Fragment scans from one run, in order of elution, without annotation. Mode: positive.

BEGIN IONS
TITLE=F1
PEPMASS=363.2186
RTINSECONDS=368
105.003 100
126.025 26
177.021 14
361.234 13
126.004 9
137.047 8
95.048 8
106.004 7
334.327 6
195.037 6
END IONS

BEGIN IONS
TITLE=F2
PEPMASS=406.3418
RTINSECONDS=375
374.313 100
375.320 16
406.346 13
184.075 6
126.067 5
346.325 4
362.322 4
376.326 4
END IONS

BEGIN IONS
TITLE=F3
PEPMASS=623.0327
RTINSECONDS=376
540.005 100
623.026 86
477.987 36
558.025 25
393.970 22
455.987 18
184.076 16
413.975 16
475.994 15
331.956 14
END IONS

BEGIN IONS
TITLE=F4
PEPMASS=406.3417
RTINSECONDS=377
374.314 100
406.343 57
375.315 25
149.135 7
184.076 7
128.081 7
369.273 6
362.323 6
114.072 5
109.102 5
END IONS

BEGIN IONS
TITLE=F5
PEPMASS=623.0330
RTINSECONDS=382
540.007 100
623.033 71
477.990 34
558.016 28
144.067 28
393.971 25
475.995 23
184.075 20
455.981 20
331.951 15
END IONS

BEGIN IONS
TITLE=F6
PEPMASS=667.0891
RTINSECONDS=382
622.029 100
184.071 35
623.031 16
621.924 10
484.382 7
509.206 6
521.192 6
540.004 6
539.973 4
622.909 4
END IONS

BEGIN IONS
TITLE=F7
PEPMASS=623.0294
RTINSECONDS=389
540.003 100
623.034 95
477.989 44
558.013 38
393.967 30
475.992 27
184.075 22
455.984 19
413.979 17
541.007 16
END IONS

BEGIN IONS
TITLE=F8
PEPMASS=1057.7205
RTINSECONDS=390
550.384 100
551.387 30
184.074 29
104.108 17
572.363 12
573.385 5
532.369 5
508.379 5
513.297 4
552.403 4
END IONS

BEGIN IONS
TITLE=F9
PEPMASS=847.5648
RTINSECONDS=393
572.368 100
573.368 44
184.074 44
513.299 44
104.107 39
514.303 15
574.372 13
575.385 7
572.173 5
513.220 5
END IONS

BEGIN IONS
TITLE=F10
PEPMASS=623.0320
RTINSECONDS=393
623.034 100
540.007 86
477.988 38
393.971 28
558.019 27
455.989 22
475.988 21
541.007 16
331.956 13
415.974 13
END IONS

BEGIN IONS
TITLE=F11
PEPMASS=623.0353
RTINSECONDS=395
623.034 100
540.008 100
477.988 38
558.012 33
393.968 30
475.993 23
455.985 19
184.074 14
541.005 13
413.971 13
END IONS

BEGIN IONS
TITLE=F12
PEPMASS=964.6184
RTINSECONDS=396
520.310 100
521.311 36
126.023 18
522.311 10
337.253 6
892.579 6
395.298 6
874.565 6
538.317 5
355.268 5
END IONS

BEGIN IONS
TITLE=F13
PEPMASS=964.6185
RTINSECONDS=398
520.310 100
521.309 35
126.024 12
184.075 11
522.309 11
355.261 10
874.572 9
538.330 6
558.379 6
395.293 6
END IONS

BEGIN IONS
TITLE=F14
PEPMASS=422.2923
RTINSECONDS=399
119.017 100
105.002 56
191.039 20
184.071 8
120.023 8
177.027 6
114.064 6
104.976 5
209.043 4
377.245 4
END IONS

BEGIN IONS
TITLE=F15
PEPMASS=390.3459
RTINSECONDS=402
390.345 100
139.077 10
126.066 10
138.069 7
126.024 6
362.350 4
152.085 4
166.096 3
184.070 2
306.315 2
END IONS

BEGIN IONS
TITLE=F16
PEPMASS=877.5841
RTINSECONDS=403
501.353 100
502.358 30
184.076 18
502.300 5
399.206 5
503.358 5
END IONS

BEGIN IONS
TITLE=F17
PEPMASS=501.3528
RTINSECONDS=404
501.356 100
184.076 27
453.238 5
187.114 4
241.204 4
171.114 3
499.324 3
186.084 3
445.272 3
499.367 3
END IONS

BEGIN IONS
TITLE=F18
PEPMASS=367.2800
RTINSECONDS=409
367.281 100
184.074 40
119.078 6
131.083 6
195.990 6
257.227 4
105.069 4
END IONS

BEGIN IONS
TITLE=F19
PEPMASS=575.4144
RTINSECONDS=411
575.413 100
184.076 18
126.023 15
520.312 12
146.984 9
513.295 9
515.312 7
513.266 5
514.287 5
369.334 5
END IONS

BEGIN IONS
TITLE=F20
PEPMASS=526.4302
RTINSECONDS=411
184.075 100
104.112 18
133.086 12
327.204 11
177.111 7
236.239 7
221.144 6
283.169 5
524.385 4
185.069 4
END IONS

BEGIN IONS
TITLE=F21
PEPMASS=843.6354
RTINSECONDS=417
753.580 100
735.570 99
771.594 68
337.251 57
754.587 54
736.573 51
772.595 34
789.605 34
184.075 30
335.236 23
END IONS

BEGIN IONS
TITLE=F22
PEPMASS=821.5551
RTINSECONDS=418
184.074 100
821.548 50
184.034 6
185.088 4
356.267 4
125.002 3
185.070 3
END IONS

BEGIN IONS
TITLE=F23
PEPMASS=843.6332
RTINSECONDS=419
735.572 100
753.579 99
337.252 60
771.592 57
736.571 56
754.583 54
184.074 34
772.593 32
789.604 27
355.262 24
END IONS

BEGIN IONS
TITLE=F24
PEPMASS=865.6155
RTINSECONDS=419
865.620 100
184.073 15
754.593 3
772.595 3
863.602 2
754.562 2
737.580 2
755.550 2
347.200 2
399.325 1
END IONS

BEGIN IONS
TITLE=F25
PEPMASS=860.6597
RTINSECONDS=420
184.074 100
753.578 51
771.595 36
735.562 30
789.597 27
754.584 22
736.564 21
807.612 20
337.252 20
772.587 19
END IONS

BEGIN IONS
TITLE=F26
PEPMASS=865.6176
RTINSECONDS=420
865.616 100
184.073 9
754.578 2
736.579 2
863.593 2
772.596 2
773.607 1
737.584 1
185.071 1
475.332 1
END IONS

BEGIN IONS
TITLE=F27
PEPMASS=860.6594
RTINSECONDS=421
184.073 100
753.581 39
735.574 24
771.587 19
789.593 16
736.572 15
399.317 14
754.584 13
772.601 13
790.590 10
END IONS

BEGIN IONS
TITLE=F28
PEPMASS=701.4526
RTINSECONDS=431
373.210 100
374.214 24
184.075 20
349.210 8
375.224 3
END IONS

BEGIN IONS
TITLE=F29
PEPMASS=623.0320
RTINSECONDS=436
540.005 100
623.031 97
477.992 41
558.020 41
393.967 29
455.986 24
475.991 23
413.975 21
331.950 13
415.966 13
END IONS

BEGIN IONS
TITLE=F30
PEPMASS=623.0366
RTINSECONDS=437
540.005 100
623.033 87
477.988 40
558.019 29
393.969 29
455.991 25
475.997 19
415.972 14
413.974 13
541.014 12
END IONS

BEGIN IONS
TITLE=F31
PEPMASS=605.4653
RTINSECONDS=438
236.237 100
446.431 76
252.232 51
184.073 47
464.443 44
447.446 21
237.239 19
465.441 16
121.102 14
228.231 12
END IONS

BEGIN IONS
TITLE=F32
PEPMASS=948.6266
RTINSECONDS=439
522.322 100
523.326 33
355.258 13
524.329 9
126.023 9
337.254 6
876.579 6
184.075 6
373.270 5
397.309 4
END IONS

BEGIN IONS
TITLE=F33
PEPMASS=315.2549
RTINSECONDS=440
184.074 100
236.236 55
237.240 11
185.081 8
124.999 5
228.234 4
END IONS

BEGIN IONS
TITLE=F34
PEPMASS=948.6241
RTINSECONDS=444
522.322 100
523.323 31
184.075 17
520.310 15
126.020 12
610.413 9
355.267 9
524.332 9
373.275 9
521.307 6
END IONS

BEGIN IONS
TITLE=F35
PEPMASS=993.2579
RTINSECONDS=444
669.490 100
670.492 33
184.075 32
610.424 18
611.408 8
647.522 7
669.322 5
693.492 4
671.508 4
532.185 4
END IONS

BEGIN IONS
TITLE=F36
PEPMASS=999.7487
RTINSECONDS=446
669.492 100
610.419 72
670.491 41
486.427 36
611.422 24
487.427 15
671.501 12
146.983 7
612.421 6
184.068 5
END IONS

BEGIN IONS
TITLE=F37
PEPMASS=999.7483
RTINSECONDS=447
669.493 100
610.420 67
611.428 37
670.490 36
486.427 34
610.340 17
184.075 12
487.428 11
146.986 11
669.371 8
END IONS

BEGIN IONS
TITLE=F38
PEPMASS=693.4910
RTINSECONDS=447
184.074 100
510.429 90
512.439 67
146.983 43
636.428 42
511.433 40
634.421 31
513.446 21
512.351 14
693.492 12
END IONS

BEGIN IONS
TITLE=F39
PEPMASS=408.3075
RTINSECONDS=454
250.179 100
184.074 66
178.125 23
192.135 19
251.184 14
266.169 13
150.093 13
236.235 13
124.997 12
206.152 11
END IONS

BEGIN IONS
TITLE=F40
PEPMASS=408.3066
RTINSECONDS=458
250.176 100
184.074 61
178.123 56
206.155 36
150.089 36
266.171 20
164.106 19
192.139 16
251.182 15
136.075 15
END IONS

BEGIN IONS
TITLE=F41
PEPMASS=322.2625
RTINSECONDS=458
184.075 100
250.253 36
236.239 33
185.077 6
251.263 6
125.001 5
163.151 5
111.118 5
247.247 5
95.087 4
END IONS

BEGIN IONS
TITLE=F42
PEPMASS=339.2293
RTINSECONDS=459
184.073 100
125.004 23
262.259 16
262.228 10
185.073 9
95.078 8
184.035 6
263.245 5
116.109 5
109.105 4
END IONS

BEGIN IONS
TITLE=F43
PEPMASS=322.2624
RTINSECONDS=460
184.074 100
236.234 33
250.251 28
124.998 13
251.253 11
135.112 9
185.071 9
228.235 9
149.136 6
236.176 6
END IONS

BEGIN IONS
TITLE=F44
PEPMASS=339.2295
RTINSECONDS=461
184.073 100
262.248 20
185.076 19
124.998 10
105.064 8
228.234 7
274.246 5
114.082 5
125.102 5
END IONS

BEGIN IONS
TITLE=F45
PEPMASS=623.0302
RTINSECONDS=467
540.003 100
623.030 99
477.991 37
558.012 29
475.992 23
393.969 21
455.982 20
415.973 16
331.948 12
457.980 12
END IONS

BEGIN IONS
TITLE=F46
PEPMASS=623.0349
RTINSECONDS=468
540.006 100
623.033 71
477.986 42
558.017 31
393.969 25
455.985 22
475.996 19
413.979 17
539.937 11
331.952 11
END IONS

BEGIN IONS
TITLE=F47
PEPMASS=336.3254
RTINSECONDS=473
184.074 100
264.268 54
265.276 13
125.001 12
236.241 5
228.235 4
END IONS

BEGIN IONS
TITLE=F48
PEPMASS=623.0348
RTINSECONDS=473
540.002 100
623.032 82
477.986 37
558.011 36
393.970 26
184.075 21
475.995 18
455.983 16
415.982 13
541.002 12
END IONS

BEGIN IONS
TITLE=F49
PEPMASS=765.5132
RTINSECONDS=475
184.074 100
638.450 82
514.458 71
697.525 55
146.984 35
698.529 27
639.454 24
515.463 22
709.510 19
563.535 12
END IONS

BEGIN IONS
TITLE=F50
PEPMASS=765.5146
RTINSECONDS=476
184.074 100
514.459 82
638.452 73
697.524 51
639.458 24
698.521 24
146.983 21
515.459 20
709.514 17
185.077 13
END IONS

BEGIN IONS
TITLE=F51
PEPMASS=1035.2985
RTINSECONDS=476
697.526 100
698.524 41
638.450 20
639.461 12
699.524 8
184.074 6
765.506 4
END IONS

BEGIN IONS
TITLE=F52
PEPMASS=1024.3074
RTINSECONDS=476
184.074 100
697.526 55
675.545 29
698.531 27
638.457 13
676.549 11
185.079 9
639.451 5
697.390 5
699.517 4
END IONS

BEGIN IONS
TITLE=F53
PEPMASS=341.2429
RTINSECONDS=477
184.074 100
264.268 39
125.002 19
265.272 17
185.080 13
236.243 7
265.238 7
186.081 6
266.270 4
135.115 4
END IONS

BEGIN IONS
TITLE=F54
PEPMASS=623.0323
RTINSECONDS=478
540.008 100
623.035 62
477.988 35
558.012 24
393.964 21
455.984 19
475.998 18
415.977 14
541.014 12
331.952 12
END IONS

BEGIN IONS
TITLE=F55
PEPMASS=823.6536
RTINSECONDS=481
184.075 100
423.322 32
441.330 10
424.325 9
185.077 7
442.333 4
END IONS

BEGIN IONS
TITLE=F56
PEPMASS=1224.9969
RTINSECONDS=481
423.319 100
441.334 38
424.325 32
442.332 10
464.348 9
425.336 6
697.520 6
823.652 5
184.073 4
465.357 4
END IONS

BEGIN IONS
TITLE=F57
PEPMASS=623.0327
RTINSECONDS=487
623.034 100
540.005 99
558.016 47
477.989 45
455.984 22
476.000 22
351.961 21
331.958 19
393.962 17
415.973 16
END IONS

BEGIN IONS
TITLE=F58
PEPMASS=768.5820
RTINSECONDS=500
184.074 100
146.984 19
709.514 17
563.534 9
768.591 8
638.448 7
710.516 7
240.274 5
514.452 5
226.948 5
END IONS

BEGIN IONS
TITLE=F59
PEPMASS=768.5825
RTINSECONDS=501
184.074 100
709.510 19
146.980 16
768.589 11
514.463 9
226.951 8
638.450 7
697.518 7
585.498 7
710.527 6
END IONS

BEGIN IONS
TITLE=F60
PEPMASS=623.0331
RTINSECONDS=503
540.007 100
623.031 83
477.996 43
393.970 35
413.980 27
558.018 21
475.992 18
331.955 18
541.014 15
455.979 15
END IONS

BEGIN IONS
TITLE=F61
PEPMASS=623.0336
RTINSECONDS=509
623.031 100
540.008 85
477.991 50
558.017 34
455.990 18
413.980 18
393.962 15
475.986 13
540.999 12
621.461 11
END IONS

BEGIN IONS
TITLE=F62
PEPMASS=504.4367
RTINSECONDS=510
504.433 100
502.388 4
260.235 3
167.077 3
334.155 2
205.129 2
184.878 2
501.342 2
319.224 2
122.106 2
END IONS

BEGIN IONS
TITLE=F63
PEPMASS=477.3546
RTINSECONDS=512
477.355 100
475.379 18
475.333 8
407.285 8
475.301 7
105.107 6
421.268 6
184.077 5
95.094 5
97.062 4
END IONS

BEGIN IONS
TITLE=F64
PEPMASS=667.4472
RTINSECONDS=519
599.463 100
600.472 52
622.028 30
311.293 24
283.261 21
200.958 15
601.467 13
665.488 11
226.950 9
623.013 9
END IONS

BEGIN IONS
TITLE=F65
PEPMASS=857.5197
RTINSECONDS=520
184.074 100
857.519 57
185.079 12
441.297 12
146.982 11
226.951 6
677.537 5
124.994 4
200.953 4
310.930 3
END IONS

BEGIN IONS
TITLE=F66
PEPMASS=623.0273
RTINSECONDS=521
623.034 100
540.003 85
477.989 60
558.015 58
475.992 42
415.964 28
413.979 24
455.971 23
393.966 20
331.958 19
END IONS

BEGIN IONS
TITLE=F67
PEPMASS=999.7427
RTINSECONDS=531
553.390 100
313.180 64
554.390 37
314.182 11
555.388 10
553.280 5
263.199 4
315.179 4
END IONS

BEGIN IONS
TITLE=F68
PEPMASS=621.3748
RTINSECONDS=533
313.180 100
553.388 40
314.181 22
554.391 13
540.005 10
263.200 9
555.390 7
315.185 6
558.018 6
263.178 4
END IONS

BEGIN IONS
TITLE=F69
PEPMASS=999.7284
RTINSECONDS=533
553.387 100
313.179 64
554.391 31
314.184 11
555.387 10
263.191 4
315.182 3
END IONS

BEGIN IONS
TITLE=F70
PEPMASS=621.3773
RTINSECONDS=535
313.178 100
553.384 40
540.004 19
314.181 18
554.394 11
315.177 11
263.198 10
477.993 6
393.976 6
619.479 5
END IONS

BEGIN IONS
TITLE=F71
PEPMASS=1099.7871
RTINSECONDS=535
553.388 100
313.180 40
554.390 31
555.388 11
314.183 7
226.950 5
569.370 4
END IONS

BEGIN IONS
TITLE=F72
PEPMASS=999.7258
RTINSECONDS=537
553.388 100
313.180 69
554.392 33
314.186 11
555.392 8
200.954 6
313.105 4
263.192 3
END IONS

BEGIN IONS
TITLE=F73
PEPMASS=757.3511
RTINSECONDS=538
184.073 100
313.183 75
553.394 54
158.964 44
226.953 40
554.395 24
553.330 12
314.166 11
216.922 9
185.077 8
END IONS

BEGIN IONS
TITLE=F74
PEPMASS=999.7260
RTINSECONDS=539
553.386 100
313.178 79
554.394 34
314.187 13
555.398 12
792.582 7
263.210 7
226.953 6
555.338 5
200.944 4
END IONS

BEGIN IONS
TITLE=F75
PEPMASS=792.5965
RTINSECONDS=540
184.074 100
792.598 66
185.076 5
313.180 4
725.561 3
END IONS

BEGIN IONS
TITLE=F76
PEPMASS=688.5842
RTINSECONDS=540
688.583 100
313.181 26
184.075 19
553.384 17
554.390 7
313.131 4
314.187 4
686.437 3
485.355 3
685.515 3
END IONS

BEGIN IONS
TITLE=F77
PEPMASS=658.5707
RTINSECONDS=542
658.573 100
656.566 7
252.879 4
656.495 4
337.220 3
405.197 3
184.079 3
533.480 3
593.259 3
269.146 3
END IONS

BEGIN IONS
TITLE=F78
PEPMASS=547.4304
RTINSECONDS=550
547.427 100
545.454 60
544.458 9
139.033 6
158.964 5
294.309 5
459.394 5
545.286 5
487.407 5
162.052 5
END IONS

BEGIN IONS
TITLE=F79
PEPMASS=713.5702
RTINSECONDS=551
713.571 100
184.073 7
711.546 4
710.561 4
696.588 3
663.570 3
207.109 2
200.957 2
710.445 2
169.035 2
END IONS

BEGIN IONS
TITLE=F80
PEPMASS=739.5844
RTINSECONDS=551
739.586 100
184.075 19
737.523 3
737.488 3
736.573 1
737.569 1
137.101 1
674.534 1
265.164 1
139.033 1
END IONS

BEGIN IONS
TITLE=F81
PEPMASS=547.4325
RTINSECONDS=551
547.430 100
545.459 47
545.357 8
359.299 7
485.447 6
545.232 6
127.014 6
197.179 6
173.124 6
515.462 5
END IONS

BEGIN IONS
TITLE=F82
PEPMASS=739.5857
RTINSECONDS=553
739.582 100
184.074 33
185.080 3
226.955 3
158.963 3
737.554 2
151.046 2
323.106 1
227.093 1
455.274 1
END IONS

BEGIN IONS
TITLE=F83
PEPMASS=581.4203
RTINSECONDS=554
313.182 100
341.213 46
581.418 41
342.214 19
578.482 11
315.174 10
579.494 10
314.190 10
579.444 9
291.236 8
END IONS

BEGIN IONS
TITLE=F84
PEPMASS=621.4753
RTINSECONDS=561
540.002 100
558.010 63
477.985 61
619.495 61
619.454 54
475.996 48
621.472 39
313.181 34
618.494 34
216.923 30
END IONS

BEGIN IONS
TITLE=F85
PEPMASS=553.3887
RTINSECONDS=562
550.630 100
313.183 99
551.635 31
314.186 17
553.389 17
315.180 11
226.952 8
551.446 8
216.921 8
158.968 7
END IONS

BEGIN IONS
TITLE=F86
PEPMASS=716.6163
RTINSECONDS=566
716.609 100
226.957 8
174.958 7
200.956 7
184.074 6
158.965 6
511.268 4
577.264 4
513.384 4
378.913 4
END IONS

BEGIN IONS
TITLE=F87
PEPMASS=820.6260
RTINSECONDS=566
820.623 100
184.072 26
226.953 20
216.928 15
686.589 11
200.950 8
336.931 6
648.493 6
638.537 6
634.489 5
END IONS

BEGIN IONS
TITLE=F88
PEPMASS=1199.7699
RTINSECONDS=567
1199.769 100
1197.765 6
1197.608 2
226.953 2
1197.676 2
219.175 2
184.076 1
362.916 1
842.412 1
563.240 1
END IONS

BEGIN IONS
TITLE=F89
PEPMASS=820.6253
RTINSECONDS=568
820.629 100
184.072 36
686.606 20
226.950 16
753.600 8
634.461 7
686.534 7
687.605 7
146.983 6
184.043 6
END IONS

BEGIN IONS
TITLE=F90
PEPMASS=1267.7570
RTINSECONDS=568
1199.770 100
1200.770 100
1201.782 42
1202.797 13
1201.655 13
1199.556 12
1200.567 10
1203.721 6
1198.811 6
1198.732 5
END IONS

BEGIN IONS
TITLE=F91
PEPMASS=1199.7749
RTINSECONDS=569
1199.772 100
1197.708 3
226.958 2
729.281 1
842.337 1
1184.932 1
826.519 1
260.151 1
901.609 1
563.230 1
END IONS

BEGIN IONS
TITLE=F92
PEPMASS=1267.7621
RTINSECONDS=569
1199.766 100
1200.784 63
1201.780 40
1202.826 10
1202.688 6
800.529 5
1201.643 5
812.838 5
END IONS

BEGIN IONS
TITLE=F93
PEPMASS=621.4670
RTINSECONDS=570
539.998 100
477.981 51
619.494 37
209.116 35
393.971 35
455.981 31
413.973 31
153.042 31
619.435 28
557.999 27
END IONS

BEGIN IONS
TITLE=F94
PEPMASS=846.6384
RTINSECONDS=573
846.643 100
184.077 38
226.951 31
200.954 23
336.922 16
216.925 13
232.917 8
843.693 7
461.016 6
135.003 6
END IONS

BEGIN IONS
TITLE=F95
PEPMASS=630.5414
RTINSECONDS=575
630.539 100
226.951 35
200.953 16
475.290 7
491.326 7
560.277 7
474.311 6
176.060 5
222.927 5
274.145 5
END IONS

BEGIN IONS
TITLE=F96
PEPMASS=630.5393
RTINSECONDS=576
630.542 100
226.949 28
158.964 23
236.227 9
291.231 7
361.148 6
560.257 6
200.940 6
195.101 6
412.907 6
END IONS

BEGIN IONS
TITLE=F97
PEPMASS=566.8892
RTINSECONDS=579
226.954 100
158.966 73
453.254 13
311.284 8
284.296 6
564.469 5
176.071 5
522.243 5
521.238 5
98.969 4
END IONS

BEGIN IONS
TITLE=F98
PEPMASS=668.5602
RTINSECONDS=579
668.551 100
200.957 56
226.947 31
666.531 27
158.969 22
665.536 17
311.292 14
135.006 14
622.030 13
270.981 11
END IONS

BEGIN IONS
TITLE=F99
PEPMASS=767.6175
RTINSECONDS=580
226.953 100
767.619 88
184.074 27
158.969 21
430.912 15
709.506 13
362.927 12
200.949 11
216.910 11
765.598 10
END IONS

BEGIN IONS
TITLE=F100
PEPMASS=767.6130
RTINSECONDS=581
767.619 100
226.950 89
362.925 17
158.963 17
184.071 15
200.948 10
216.928 10
697.531 7
630.534 6
430.916 5
END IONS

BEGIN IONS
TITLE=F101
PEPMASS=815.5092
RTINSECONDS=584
184.073 100
200.951 39
815.511 32
270.978 18
813.508 16
813.456 16
226.952 15
336.914 13
633.520 11
226.930 11
END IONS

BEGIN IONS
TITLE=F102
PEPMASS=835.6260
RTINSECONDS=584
226.952 100
362.932 37
430.909 21
158.962 16
767.628 15
777.610 14
216.925 14
767.596 13
652.585 12
200.955 11
END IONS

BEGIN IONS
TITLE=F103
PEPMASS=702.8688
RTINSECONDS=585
226.952 100
158.966 37
184.076 24
700.614 7
362.920 7
227.918 5
228.963 5
200.955 4
428.948 4
216.927 4
END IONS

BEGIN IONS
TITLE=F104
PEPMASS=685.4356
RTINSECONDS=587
685.436 100
226.960 1
END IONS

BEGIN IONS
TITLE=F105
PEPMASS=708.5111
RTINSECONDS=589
551.328 100
495.264 98
607.388 92
663.454 62
552.334 40
496.269 35
608.396 29
664.462 25
708.510 21
439.204 20
END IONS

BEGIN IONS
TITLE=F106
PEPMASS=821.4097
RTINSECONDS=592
685.435 100
686.437 42
226.952 18
184.076 9
685.269 8
687.417 7
158.967 5
336.915 4
686.310 4
819.648 3
END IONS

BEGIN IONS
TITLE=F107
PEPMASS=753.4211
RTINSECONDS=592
685.434 100
686.420 42
184.073 35
687.434 16
226.951 15
158.962 9
685.291 8
615.545 7
682.557 6
686.342 6
END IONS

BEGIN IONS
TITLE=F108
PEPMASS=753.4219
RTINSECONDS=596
685.434 100
226.954 52
615.539 44
614.530 43
686.450 40
184.072 28
216.921 23
616.547 14
607.383 12
158.963 10
END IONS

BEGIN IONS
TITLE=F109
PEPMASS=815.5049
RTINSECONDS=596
184.075 100
815.509 33
226.950 33
270.979 26
153.138 22
200.947 18
158.964 16
135.002 12
813.496 11
685.415 11
END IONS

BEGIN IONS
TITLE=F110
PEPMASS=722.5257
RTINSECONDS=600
685.432 100
652.560 15
653.558 14
686.436 12
521.243 10
200.956 8
226.952 8
453.262 8
495.267 7
270.982 7
END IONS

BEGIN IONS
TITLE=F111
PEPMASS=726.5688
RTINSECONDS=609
685.431 100
686.438 57
658.571 29
659.576 17
687.433 17
521.252 16
200.958 11
453.262 10
226.956 10
522.242 9
END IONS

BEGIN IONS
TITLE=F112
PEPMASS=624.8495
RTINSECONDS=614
622.033 100
623.043 22
226.950 19
216.928 18
540.013 15
478.000 7
135.005 7
475.989 7
158.966 6
457.982 6
END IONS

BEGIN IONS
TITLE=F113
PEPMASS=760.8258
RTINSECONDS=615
226.952 100
216.921 50
184.076 45
158.965 31
200.951 18
270.977 15
352.897 14
294.937 9
420.865 8
158.920 8
END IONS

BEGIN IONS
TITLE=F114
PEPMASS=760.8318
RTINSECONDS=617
226.953 100
216.925 44
184.073 35
158.960 18
226.893 16
270.973 13
430.917 10
352.893 10
336.923 9
362.921 9
END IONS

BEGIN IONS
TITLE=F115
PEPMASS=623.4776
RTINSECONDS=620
623.469 100
226.952 60
216.923 30
539.997 27
200.952 17
477.990 15
475.988 15
455.987 13
558.021 12
158.967 11
END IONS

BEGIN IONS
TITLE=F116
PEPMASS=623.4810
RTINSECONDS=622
623.479 100
226.953 69
158.965 50
540.008 44
216.928 38
558.017 27
200.951 21
539.967 20
415.973 17
247.913 17
END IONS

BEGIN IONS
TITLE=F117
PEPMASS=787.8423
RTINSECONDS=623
184.074 100
226.954 53
158.965 25
243.948 15
176.065 12
380.953 10
200.956 10
270.972 9
226.912 9
312.023 8
END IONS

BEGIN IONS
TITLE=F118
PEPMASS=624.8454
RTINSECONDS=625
622.031 100
226.953 32
216.923 23
540.011 20
623.029 19
158.962 15
218.927 9
200.950 7
477.991 6
558.022 6
END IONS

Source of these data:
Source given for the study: animalia
Instrument: maXis
Preparation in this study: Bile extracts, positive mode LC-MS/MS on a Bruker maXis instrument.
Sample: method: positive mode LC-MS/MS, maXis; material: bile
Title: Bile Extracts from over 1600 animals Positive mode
